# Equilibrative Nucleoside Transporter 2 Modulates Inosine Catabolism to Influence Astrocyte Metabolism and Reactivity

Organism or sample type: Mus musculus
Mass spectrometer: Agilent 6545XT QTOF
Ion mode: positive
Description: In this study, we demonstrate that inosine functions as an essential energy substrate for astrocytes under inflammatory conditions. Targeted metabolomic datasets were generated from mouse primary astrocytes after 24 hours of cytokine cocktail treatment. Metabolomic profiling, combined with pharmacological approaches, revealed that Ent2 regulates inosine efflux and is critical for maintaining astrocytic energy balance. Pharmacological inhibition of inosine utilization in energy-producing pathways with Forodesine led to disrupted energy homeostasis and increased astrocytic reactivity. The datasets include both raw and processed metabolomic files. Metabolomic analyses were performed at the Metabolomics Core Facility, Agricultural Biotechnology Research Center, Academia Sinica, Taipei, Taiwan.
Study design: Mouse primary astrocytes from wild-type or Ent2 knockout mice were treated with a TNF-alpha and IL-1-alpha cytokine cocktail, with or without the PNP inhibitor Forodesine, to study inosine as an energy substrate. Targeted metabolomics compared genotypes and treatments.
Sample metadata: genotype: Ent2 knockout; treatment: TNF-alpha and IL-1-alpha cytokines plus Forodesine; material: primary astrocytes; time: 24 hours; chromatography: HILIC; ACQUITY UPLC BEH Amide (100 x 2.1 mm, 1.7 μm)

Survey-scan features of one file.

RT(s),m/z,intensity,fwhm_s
457,875.744,5.6e2,2
457,841.750,5.6e2,3
457,730.939,5.3e2,3
457,626.939,5.2e2,6
457,1006.095,5.1e2,3
457,721.647,5.0e2,3
457,1034.695,5.0e2,3
457,837.913,4.9e2,2
457,715.068,4.8e2,5
457,869.753,4.6e2,3
457,1018.696,4.3e2,2
457,1026.091,4.3e2,2
457,1026.291,3.9e2,3
457,852.256,3.3e2,3
457,854.249,3.0e2,2
457,1050.284,2.6e2,3
457,623.942,1.6e3,4
457,1000.895,1.5e3,3
457,713.505,1.3e3,5
457,1005.494,1.3e3,3
457,736.072,1.2e3,3
457,1030.095,1.2e3,3
457,1001.698,1.2e3,4
457,840.918,1.2e3,3
457,841.419,1.1e3,3
457,721.503,1.1e3,3
457,831.416,1.1e3,4
457,1014.498,8.7e2,3
457,1029.694,8.6e2,4
457,1014.098,8.4e2,3
457,1005.293,8.4e2,3
457,735.785,8.1e2,4
457,1000.693,8.1e2,2
457,724.646,8.1e2,3
457,715.933,8.0e2,4
457,1013.897,7.8e2,4
457,1030.494,7.1e2,3
457,1241.126,7.0e2,3
457,862.582,6.8e2,2
457,1034.895,6.8e2,3
